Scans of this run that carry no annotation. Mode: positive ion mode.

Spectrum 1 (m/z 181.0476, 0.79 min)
> 105.036 [4]
> 123.039 [10]
> 148.975 [5]
> 158.974 [13]
> 159.921 [12]
> 159.971 [30]
> 164.075 [7]
> 177.987 [7]
> 181.047 [100]

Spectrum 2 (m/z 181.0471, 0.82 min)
> 112.086 [13]
> 113.093 [5]
> 141.961 [5]
> 157.975 [14]
> 159.955 [5]
> 181.049 [100]

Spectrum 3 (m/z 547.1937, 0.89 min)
> 233.080 [10]
> 337.053 [9]
> 337.106 [100]
> 338.062 [4]
> 338.106 [16]
> 339.107 [4]

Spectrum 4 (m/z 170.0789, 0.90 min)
> 105.031 [23]
> 123.084 [95]
> 123.104 [100]
> 125.077 [65]
> 146.038 [91]
> 151.058 [63]

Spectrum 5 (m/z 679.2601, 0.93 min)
> 267.155 [3]
> 271.071 [3]
> 300.844 [3]
> 327.091 [3]
> 337.047 [8]
> 337.106 [73]
> 338.103 [9]
> 340.113 [3]
> 365.059 [4]
> 365.135 [100]
> 366.138 [38]
> 367.117 [3]
> 367.153 [6]
> 439.075 [3]

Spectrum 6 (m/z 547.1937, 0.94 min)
> 233.079 [10]
> 234.066 [2]
> 336.996 [4]
> 337.021 [3]
> 337.106 [100]
> 338.076 [6]
> 338.106 [18]
> 339.029 [3]

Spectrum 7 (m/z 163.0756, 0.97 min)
> 104.997 [6]
> 105.028 [23]
> 105.124 [2]
> 106.000 [8]
> 106.042 [7]
> 127.117 [6]
> 130.059 [5]
> 141.040 [6]
> 163.078 [100]

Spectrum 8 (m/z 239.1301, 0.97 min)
> 105.023 [15]
> 117.077 [8]
> 118.091 [10]
> 163.077 [100]
> 163.151 [8]
> 164.080 [31]
> 180.049 [6]
> 181.064 [7]
> 185.114 [8]
> 195.142 [5]
> 198.117 [9]
> 206.013 [5]

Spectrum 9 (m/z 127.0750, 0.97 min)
> 99.080 [61]
> 102.007 [6]
> 103.969 [14]
> 109.063 [25]
> 127.077 [100]

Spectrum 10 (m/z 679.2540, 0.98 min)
> 243.098 [2]
> 337.014 [2]
> 337.101 [45]
> 338.057 [5]
> 338.110 [14]
> 339.122 [3]
> 365.053 [4]
> 365.133 [100]
> 365.653 [2]
> 366.142 [14]

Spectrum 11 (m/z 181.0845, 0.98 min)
> 91.057 [9]
> 95.975 [10]
> 105.025 [13]
> 148.980 [21]
> 153.143 [6]
> 159.969 [9]
> 181.083 [100]

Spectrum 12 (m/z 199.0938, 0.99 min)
> 99.043 [19]
> 105.010 [25]
> 105.037 [19]
> 126.025 [21]
> 129.050 [23]
> 155.078 [13]
> 163.069 [12]
> 180.064 [20]
> 181.073 [20]
> 181.124 [14]
> 181.165 [22]
> 183.104 [18]
> 183.137 [18]
> 199.093 [100]

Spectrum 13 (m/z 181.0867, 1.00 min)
> 95.034 [9]
> 99.045 [12]
> 105.034 [21]
> 111.915 [12]
> 112.093 [36]
> 133.075 [16]
> 157.979 [15]
> 163.042 [13]
> 181.083 [100]

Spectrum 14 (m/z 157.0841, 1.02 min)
> 97.072 [9]
> 139.080 [7]
> 157.082 [100]

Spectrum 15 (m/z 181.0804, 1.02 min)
> 99.045 [91]
> 113.967 [48]
> 159.974 [69]
> 165.052 [52]
> 167.043 [84]
> 175.993 [100]

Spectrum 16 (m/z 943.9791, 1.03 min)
> 191.037 [87]
> 221.078 [100]
> 241.104 [95]
> 247.061 [64]
> 339.219 [75]
> 353.133 [62]
> 383.132 [95]
> 394.018 [71]
> 447.002 [56]
> 459.114 [75]
> 498.850 [69]
> 622.995 [96]
> 647.172 [49]
> 785.058 [87]

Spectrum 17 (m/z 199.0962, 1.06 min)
> 95.046 [10]
> 99.085 [7]
> 113.057 [5]
> 127.070 [5]
> 160.991 [8]
> 163.068 [7]
> 165.093 [7]
> 181.086 [9]
> 181.157 [7]
> 187.101 [6]
> 197.009 [8]
> 199.092 [100]

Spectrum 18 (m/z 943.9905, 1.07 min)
> 199.103 [74]
> 220.988 [74]
> 232.916 [77]
> 233.061 [86]
> 382.104 [43]
> 395.912 [100]
> 509.047 [55]
> 517.123 [42]
> 539.052 [52]
> 565.943 [49]
> 654.062 [100]
> 668.668 [75]
> 716.226 [52]
> 813.120 [61]

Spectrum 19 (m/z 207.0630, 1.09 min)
> 105.033 [6]
> 108.073 [8]
> 129.096 [10]
> 180.014 [9]
> 185.049 [9]
> 197.008 [13]
> 207.066 [100]

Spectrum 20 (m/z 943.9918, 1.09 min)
> 311.041 [6]
> 337.108 [15]
> 464.984 [7]
> 484.818 [6]
> 486.802 [8]
> 504.096 [7]
> 519.038 [13]
> 583.595 [7]
> 715.046 [6]
> 816.787 [8]
> 828.767 [4]
> 927.296 [3]
> 942.434 [7]
> 943.994 [100]

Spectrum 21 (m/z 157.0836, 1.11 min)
> 97.007 [13]
> 139.067 [10]
> 141.044 [13]
> 141.095 [15]
> 157.087 [100]

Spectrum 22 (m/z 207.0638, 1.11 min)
> 93.065 [9]
> 105.035 [16]
> 160.997 [6]
> 165.032 [7]
> 165.113 [7]
> 179.032 [9]
> 197.009 [10]
> 207.066 [100]

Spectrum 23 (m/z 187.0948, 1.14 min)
> 105.026 [11]
> 109.069 [30]
> 122.073 [20]
> 141.093 [40]
> 145.107 [36]
> 151.080 [21]
> 153.096 [16]
> 167.082 [21]
> 169.086 [100]
> 171.066 [20]

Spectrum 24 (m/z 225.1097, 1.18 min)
> 105.010 [16]
> 105.032 [18]
> 128.986 [20]
> 160.968 [17]
> 167.802 [6]
> 209.071 [16]
> 209.156 [23]
> 209.932 [5]
> 225.108 [100]

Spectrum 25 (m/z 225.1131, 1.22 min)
> 151.121 [17]
> 167.072 [10]
> 167.116 [9]
> 207.101 [17]
> 207.133 [14]
> 225.113 [100]

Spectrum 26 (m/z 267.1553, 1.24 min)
> 105.033 [10]
> 134.163 [16]
> 164.149 [13]
> 178.987 [11]
> 231.172 [20]
> 241.043 [21]
> 243.027 [7]
> 244.019 [15]
> 263.038 [22]
> 267.155 [100]

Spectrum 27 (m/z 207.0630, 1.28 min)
> 110.063 [73]
> 180.012 [100]

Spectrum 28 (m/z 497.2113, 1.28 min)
> 160.954 [5]
> 163.066 [5]
> 181.150 [5]
> 183.102 [4]
> 201.073 [4]
> 215.025 [6]
> 261.080 [5]
> 261.111 [11]
> 337.105 [100]
> 338.110 [31]
> 363.218 [4]
> 365.002 [4]
> 366.157 [5]
> 419.142 [5]

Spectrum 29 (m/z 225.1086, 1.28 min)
> 117.067 [100]
> 165.125 [59]
> 169.122 [45]
> 203.031 [81]
> 207.146 [39]
> 208.028 [48]
> 209.080 [45]

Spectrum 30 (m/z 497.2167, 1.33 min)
> 187.105 [4]
> 233.078 [5]
> 261.109 [5]
> 262.120 [3]
> 281.053 [2]
> 311.108 [4]
> 333.146 [2]
> 337.064 [19]
> 337.104 [100]
> 338.105 [23]
> 365.148 [2]
> 398.078 [2]
> 435.143 [2]
> 495.139 [3]

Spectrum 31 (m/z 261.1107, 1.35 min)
> 107.083 [5]
> 143.106 [9]
> 195.004 [5]
> 201.988 [2]
> 218.055 [2]
> 243.048 [4]
> 261.113 [100]

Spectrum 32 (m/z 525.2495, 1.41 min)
> 172.977 [7]
> 183.106 [14]
> 184.105 [5]
> 218.075 [5]
> 238.956 [7]
> 245.071 [7]
> 337.100 [25]
> 342.263 [6]
> 361.200 [7]
> 365.013 [9]
> 365.091 [24]
> 365.136 [100]
> 366.140 [32]
> 367.138 [11]

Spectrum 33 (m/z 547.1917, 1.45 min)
> 196.988 [3]
> 233.078 [21]
> 234.054 [3]
> 234.093 [2]
> 336.996 [3]
> 337.106 [100]
> 338.105 [20]
> 339.123 [5]
> 365.126 [4]
> 365.156 [3]
> 377.080 [4]
> 399.159 [3]
> 407.068 [2]
> 449.037 [3]

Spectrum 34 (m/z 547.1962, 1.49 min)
> 233.077 [17]
> 337.000 [2]
> 337.038 [11]
> 337.106 [100]
> 338.012 [2]
> 338.102 [15]
> 339.069 [2]
> 407.045 [2]

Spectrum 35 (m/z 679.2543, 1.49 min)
> 315.149 [3]
> 337.104 [43]
> 338.109 [11]
> 339.063 [2]
> 365.091 [9]
> 365.136 [100]
> 366.142 [15]
> 367.144 [5]

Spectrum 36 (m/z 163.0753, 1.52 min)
> 102.090 [14]
> 105.015 [17]
> 105.035 [17]
> 163.073 [100]

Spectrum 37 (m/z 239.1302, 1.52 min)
> 95.053 [12]
> 105.035 [59]
> 117.089 [16]
> 151.118 [13]
> 162.960 [9]
> 163.034 [22]
> 163.074 [100]
> 170.083 [11]
> 179.067 [6]
> 181.090 [11]
> 199.099 [9]
> 205.012 [6]
> 221.150 [10]
> 221.227 [10]

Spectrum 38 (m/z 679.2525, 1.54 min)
> 163.070 [3]
> 318.027 [2]
> 337.013 [3]
> 337.105 [50]
> 338.032 [3]
> 338.108 [14]
> 364.101 [2]
> 365.003 [3]
> 365.136 [100]
> 365.236 [2]
> 366.139 [18]
> 367.139 [3]

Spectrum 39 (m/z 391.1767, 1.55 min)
> 106.038 [7]
> 143.109 [5]
> 149.020 [9]
> 181.081 [13]
> 183.106 [8]
> 229.031 [7]
> 232.961 [7]
> 233.031 [8]
> 233.082 [100]
> 234.089 [22]
> 237.099 [5]
> 263.069 [5]
> 335.010 [7]
> 387.263 [5]

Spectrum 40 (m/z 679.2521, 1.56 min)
> 337.034 [6]
> 337.104 [54]
> 338.093 [8]
> 339.096 [2]
> 365.134 [100]
> 366.135 [17]

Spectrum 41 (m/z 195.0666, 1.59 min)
> 135.107 [93]
> 151.036 [36]
> 170.899 [60]
> 176.113 [50]
> 179.065 [61]
> 179.110 [100]

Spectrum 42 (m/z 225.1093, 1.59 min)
> 97.030 [15]
> 105.012 [13]
> 106.034 [12]
> 113.134 [13]
> 182.990 [27]
> 208.140 [11]
> 209.084 [12]
> 225.110 [100]

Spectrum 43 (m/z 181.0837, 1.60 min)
> 88.913 [1]
> 121.058 [1]
> 159.969 [1]
> 159.998 [2]
> 163.076 [1]
> 165.059 [1]
> 168.900 [1]
> 169.027 [2]
> 177.966 [1]
> 181.083 [100]

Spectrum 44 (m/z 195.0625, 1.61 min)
> 136.995 [19]
> 152.991 [4]
> 195.063 [100]

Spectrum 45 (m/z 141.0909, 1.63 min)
> 81.067 [19]
> 95.085 [46]
> 97.063 [33]
> 97.992 [13]
> 113.083 [42]
> 124.072 [20]
> 141.094 [100]

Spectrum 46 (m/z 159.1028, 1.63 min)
> 83.051 [18]
> 95.067 [17]
> 95.091 [14]
> 97.065 [59]
> 98.074 [20]
> 98.975 [14]
> 113.095 [32]
> 123.080 [13]
> 141.049 [14]
> 141.089 [100]
> 142.096 [33]
> 159.105 [58]

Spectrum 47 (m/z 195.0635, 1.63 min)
> 178.063 [100]
> 191.047 [22]

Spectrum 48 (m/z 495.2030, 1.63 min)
> 217.058 [4]
> 241.138 [3]
> 261.066 [3]
> 261.111 [3]
> 283.145 [5]
> 321.230 [3]
> 336.953 [3]
> 337.046 [14]
> 337.104 [100]
> 338.061 [6]
> 338.101 [23]
> 339.109 [3]
> 359.107 [3]
> 365.141 [4]

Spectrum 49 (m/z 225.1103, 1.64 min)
> 165.037 [11]
> 190.122 [11]
> 204.932 [17]
> 207.142 [11]
> 209.107 [9]
> 213.824 [9]
> 225.112 [100]

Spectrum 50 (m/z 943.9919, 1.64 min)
> 283.117 [12]
> 285.046 [11]
> 337.104 [9]
> 343.978 [12]
> 400.916 [11]
> 414.126 [9]
> 444.271 [10]
> 471.123 [7]
> 522.956 [7]
> 655.020 [7]
> 659.143 [7]
> 731.100 [9]
> 942.054 [14]
> 944.000 [100]

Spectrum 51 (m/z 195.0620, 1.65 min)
> 151.034 [18]
> 151.084 [18]
> 153.078 [18]
> 177.008 [9]
> 195.065 [100]

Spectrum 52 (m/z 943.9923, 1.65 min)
> 191.139 [4]
> 248.030 [10]
> 292.957 [6]
> 293.094 [18]
> 340.937 [18]
> 386.973 [11]
> 490.940 [7]
> 523.982 [10]
> 553.035 [7]
> 571.579 [4]
> 631.112 [12]
> 651.016 [13]
> 901.970 [6]
> 944.001 [100]

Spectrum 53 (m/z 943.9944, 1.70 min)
> 217.054 [8]
> 402.979 [8]
> 535.086 [5]
> 580.854 [7]
> 581.225 [6]
> 628.966 [5]
> 678.986 [13]
> 690.988 [7]
> 697.096 [3]
> 735.271 [7]
> 783.047 [4]
> 790.947 [5]
> 944.000 [100]

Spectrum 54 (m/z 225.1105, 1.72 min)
> 105.033 [9]
> 122.066 [14]
> 123.096 [2]
> 167.153 [3]
> 171.032 [7]
> 172.935 [9]
> 178.081 [7]
> 197.011 [7]
> 207.071 [11]
> 225.110 [100]

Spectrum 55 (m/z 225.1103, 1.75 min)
> 127.117 [100]
> 156.106 [74]
> 177.085 [74]
> 178.121 [77]
> 190.122 [89]
> 197.017 [82]
> 206.077 [63]
> 208.060 [51]

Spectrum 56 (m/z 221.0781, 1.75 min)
> 89.055 [100]
> 133.098 [94]
> 135.070 [49]
> 159.025 [62]
> 179.006 [49]
> 179.053 [84]
> 184.046 [65]
> 214.967 [81]

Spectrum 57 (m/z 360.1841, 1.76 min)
> 81.063 [5]
> 105.033 [26]
> 163.011 [8]
> 163.076 [100]
> 164.077 [20]
> 199.066 [6]
> 201.047 [9]
> 203.061 [6]
> 214.970 [6]
> 233.075 [16]
> 280.124 [10]
> 285.032 [8]
> 343.167 [6]
> 343.217 [6]

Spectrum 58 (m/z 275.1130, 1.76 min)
> 97.099 [21]
> 101.061 [12]
> 105.034 [11]
> 129.052 [8]
> 184.132 [15]
> 218.094 [16]
> 239.058 [12]
> 259.066 [11]
> 265.065 [13]
> 267.065 [4]
> 275.109 [100]

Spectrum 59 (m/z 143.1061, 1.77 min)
> 81.073 [15]
> 83.047 [12]
> 90.946 [11]
> 97.106 [3]
> 97.969 [10]
> 107.064 [15]
> 107.088 [14]
> 108.085 [12]
> 110.070 [15]
> 123.083 [7]
> 125.100 [21]
> 143.110 [100]

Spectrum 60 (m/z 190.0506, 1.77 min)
> 136.075 [16]
> 155.122 [8]
> 161.057 [13]
> 162.059 [50]
> 163.092 [3]
> 173.082 [14]
> 174.080 [12]
> 190.053 [100]

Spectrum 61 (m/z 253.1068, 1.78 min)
> 93.075 [12]
> 113.094 [12]
> 137.099 [11]
> 151.147 [13]
> 175.980 [10]
> 201.032 [15]
> 207.139 [11]
> 217.185 [11]
> 235.115 [12]
> 237.222 [6]
> 238.081 [15]
> 244.046 [12]
> 251.091 [15]
> 253.107 [100]

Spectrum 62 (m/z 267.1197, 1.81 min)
> 94.861 [59]
> 105.073 [62]
> 153.089 [54]
> 167.106 [50]
> 209.127 [44]
> 227.018 [62]
> 241.037 [42]
> 245.003 [100]
> 245.050 [56]
> 249.141 [44]
> 251.195 [78]
> 259.040 [39]
> 265.003 [48]
> 265.129 [72]

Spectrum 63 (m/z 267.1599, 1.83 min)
> 149.063 [91]
> 151.031 [67]
> 183.093 [65]
> 196.104 [56]
> 202.994 [91]
> 208.104 [26]
> 245.038 [76]
> 248.245 [30]
> 249.133 [64]
> 261.022 [100]
> 265.147 [44]
> 265.264 [61]

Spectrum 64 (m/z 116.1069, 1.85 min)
> 74.928 [10]
> 116.106 [100]

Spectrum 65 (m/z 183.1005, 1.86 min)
> 95.078 [2]
> 123.037 [3]
> 123.084 [2]
> 125.061 [4]
> 137.099 [4]
> 139.071 [3]
> 155.115 [7]
> 156.102 [2]
> 159.965 [8]
> 164.078 [3]
> 165.049 [4]
> 165.091 [16]
> 166.091 [4]
> 183.099 [100]

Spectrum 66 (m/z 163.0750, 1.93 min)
> 105.034 [100]

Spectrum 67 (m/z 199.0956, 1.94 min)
> 83.041 [11]
> 109.101 [8]
> 121.104 [12]
> 127.054 [12]
> 136.070 [11]
> 140.047 [14]
> 141.099 [7]
> 165.100 [8]
> 166.051 [9]
> 181.085 [32]
> 183.057 [9]
> 183.080 [13]
> 183.105 [22]
> 199.094 [100]

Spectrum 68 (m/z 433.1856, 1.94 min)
> 115.102 [3]
> 118.094 [3]
> 213.124 [3]
> 223.004 [2]
> 223.096 [23]
> 225.108 [3]
> 227.078 [3]
> 233.075 [100]
> 234.082 [18]
> 235.050 [3]
> 235.088 [3]
> 257.046 [3]
> 271.063 [4]
> 287.912 [2]

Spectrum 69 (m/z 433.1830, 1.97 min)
> 122.097 [3]
> 139.039 [3]
> 165.091 [4]
> 223.092 [15]
> 225.050 [3]
> 225.112 [4]
> 227.091 [3]
> 233.076 [100]
> 234.057 [5]
> 234.080 [25]
> 268.051 [3]
> 333.981 [3]
> 367.077 [3]
> 431.131 [3]

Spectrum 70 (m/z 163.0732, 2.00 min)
> 105.033 [13]
> 163.076 [100]

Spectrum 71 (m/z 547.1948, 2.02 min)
> 141.043 [2]
> 160.874 [2]
> 217.090 [4]
> 233.078 [20]
> 235.029 [2]
> 275.087 [2]
> 305.063 [3]
> 337.016 [6]
> 337.104 [100]
> 338.113 [19]
> 339.106 [3]
> 365.140 [4]
> 367.084 [2]
> 404.079 [2]

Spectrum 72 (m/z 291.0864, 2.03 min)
> 123.018 [18]
> 123.034 [19]
> 127.036 [14]
> 139.002 [15]
> 139.040 [100]
> 140.036 [15]
> 161.059 [29]
> 165.056 [69]
> 169.050 [27]
> 191.071 [15]
> 195.124 [18]
> 259.053 [18]
> 266.993 [14]
> 291.091 [99]

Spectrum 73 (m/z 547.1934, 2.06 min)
> 106.032 [2]
> 133.967 [2]
> 151.040 [2]
> 167.062 [2]
> 176.097 [3]
> 225.071 [3]
> 229.075 [2]
> 233.083 [18]
> 234.076 [4]
> 303.084 [4]
> 337.104 [100]
> 338.110 [15]
> 339.110 [3]
> 435.131 [4]

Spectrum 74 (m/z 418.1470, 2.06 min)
> 116.063 [8]
> 117.074 [11]
> 166.061 [11]
> 193.054 [7]
> 225.110 [7]
> 233.085 [20]
> 235.083 [12]
> 247.104 [7]
> 251.104 [7]
> 256.108 [8]
> 257.010 [7]
> 275.028 [7]
> 303.084 [100]
> 304.100 [13]

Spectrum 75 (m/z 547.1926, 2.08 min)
> 202.149 [3]
> 233.065 [13]
> 234.081 [4]
> 303.092 [4]
> 319.944 [2]
> 337.103 [100]
> 338.111 [15]
> 365.137 [3]
> 368.076 [2]
> 375.098 [2]
> 387.130 [2]
> 435.126 [3]

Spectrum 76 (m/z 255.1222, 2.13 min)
> 105.037 [13]
> 113.955 [11]
> 147.083 [13]
> 163.080 [13]
> 164.067 [17]
> 177.085 [14]
> 180.011 [13]
> 193.120 [12]
> 221.124 [10]
> 236.079 [11]
> 237.061 [12]
> 239.125 [15]
> 253.112 [19]
> 255.124 [100]

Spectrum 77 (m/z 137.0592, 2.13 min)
> 121.098 [11]
> 137.060 [100]

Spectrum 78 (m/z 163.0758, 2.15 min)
> 105.034 [27]
> 163.076 [100]

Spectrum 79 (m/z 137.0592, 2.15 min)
> 109.439 [16]
> 137.061 [100]

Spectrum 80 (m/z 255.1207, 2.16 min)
> 139.040 [13]
> 157.061 [13]
> 163.079 [11]
> 168.074 [12]
> 168.115 [9]
> 207.078 [14]
> 211.097 [8]
> 221.178 [9]
> 233.030 [9]
> 236.055 [8]
> 237.141 [8]
> 239.073 [10]
> 251.019 [9]
> 255.119 [100]

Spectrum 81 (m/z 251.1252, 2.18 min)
> 83.083 [3]
> 105.035 [3]
> 181.127 [2]
> 191.018 [2]
> 191.069 [2]
> 195.100 [3]
> 215.088 [2]
> 215.125 [2]
> 217.127 [3]
> 233.145 [3]
> 234.038 [3]
> 242.126 [2]
> 247.013 [3]
> 251.125 [100]

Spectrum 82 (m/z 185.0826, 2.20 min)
> 94.073 [3]
> 116.109 [15]
> 121.091 [11]
> 124.081 [3]
> 138.020 [7]
> 141.096 [10]
> 142.960 [12]
> 151.076 [14]
> 153.055 [17]
> 154.053 [8]
> 169.092 [12]
> 170.057 [7]
> 185.081 [100]

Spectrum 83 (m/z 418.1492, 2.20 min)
> 116.070 [15]
> 151.038 [21]
> 185.092 [11]
> 190.150 [8]
> 209.073 [11]
> 221.077 [23]
> 233.079 [31]
> 239.998 [8]
> 249.085 [8]
> 283.088 [9]
> 303.088 [100]
> 304.089 [25]
> 337.085 [9]
> 418.149 [19]

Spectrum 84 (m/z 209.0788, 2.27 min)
> 92.053 [5]
> 105.039 [5]
> 125.991 [4]
> 134.140 [4]
> 135.120 [4]
> 149.063 [27]
> 150.049 [4]
> 163.046 [5]
> 178.043 [5]
> 178.065 [4]
> 179.073 [9]
> 191.106 [4]
> 194.051 [6]
> 209.077 [100]

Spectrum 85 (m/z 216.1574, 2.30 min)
> 86.090 [29]
> 97.065 [36]
> 99.042 [29]
> 111.068 [19]
> 139.032 [28]
> 139.073 [60]
> 157.073 [21]
> 163.035 [20]
> 179.076 [31]
> 196.992 [20]
> 197.014 [24]
> 198.128 [56]
> 198.145 [60]
> 216.155 [100]

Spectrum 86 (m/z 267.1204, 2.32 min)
> 97.065 [13]
> 107.089 [8]
> 149.092 [6]
> 191.176 [7]
> 201.025 [6]
> 205.123 [8]
> 233.153 [11]
> 243.063 [4]
> 249.070 [5]
> 249.112 [9]
> 250.135 [8]
> 265.086 [4]
> 265.114 [8]
> 267.117 [100]

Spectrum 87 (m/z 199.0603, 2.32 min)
> 95.053 [12]
> 96.050 [12]
> 123.042 [10]
> 140.027 [35]
> 140.047 [78]
> 152.111 [12]
> 155.068 [66]
> 173.082 [35]
> 174.022 [12]
> 181.049 [27]
> 181.088 [26]
> 181.128 [13]
> 183.121 [17]
> 199.058 [100]

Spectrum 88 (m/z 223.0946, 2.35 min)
> 85.021 [11]
> 95.080 [15]
> 101.061 [13]
> 126.000 [14]
> 158.072 [12]
> 165.073 [12]
> 165.084 [15]
> 177.044 [12]
> 195.049 [13]
> 207.108 [11]
> 213.019 [11]
> 219.066 [11]
> 221.014 [14]
> 223.091 [100]

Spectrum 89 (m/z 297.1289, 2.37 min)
> 97.103 [24]
> 113.100 [22]
> 125.092 [24]
> 127.046 [24]
> 139.112 [26]
> 183.002 [25]
> 214.994 [24]
> 232.073 [31]
> 266.153 [23]
> 279.236 [64]
> 281.131 [39]
> 286.092 [22]
> 295.117 [44]
> 297.132 [100]

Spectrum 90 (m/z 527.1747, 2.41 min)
> 215.128 [6]
> 265.144 [5]
> 267.073 [9]
> 267.096 [5]
> 269.090 [5]
> 281.135 [8]
> 283.155 [16]
> 329.076 [9]
> 337.108 [36]
> 338.081 [14]
> 338.113 [31]
> 339.147 [6]
> 465.175 [13]
> 527.174 [100]

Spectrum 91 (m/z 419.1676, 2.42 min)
> 127.036 [6]
> 187.099 [5]
> 203.070 [5]
> 207.105 [5]
> 209.075 [24]
> 215.077 [5]
> 231.051 [6]
> 233.079 [100]
> 234.083 [19]
> 235.091 [13]
> 289.169 [7]
> 397.145 [7]
> 399.154 [5]
> 403.142 [5]

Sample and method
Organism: Homo sapiens
Mass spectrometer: maXis
Study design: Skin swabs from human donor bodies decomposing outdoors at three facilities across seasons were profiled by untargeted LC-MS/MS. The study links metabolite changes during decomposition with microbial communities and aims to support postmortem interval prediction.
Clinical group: deceased
Material: skin swab
Extract: 80% methanol
Treatment: decomposition of donor body outdoors
Method: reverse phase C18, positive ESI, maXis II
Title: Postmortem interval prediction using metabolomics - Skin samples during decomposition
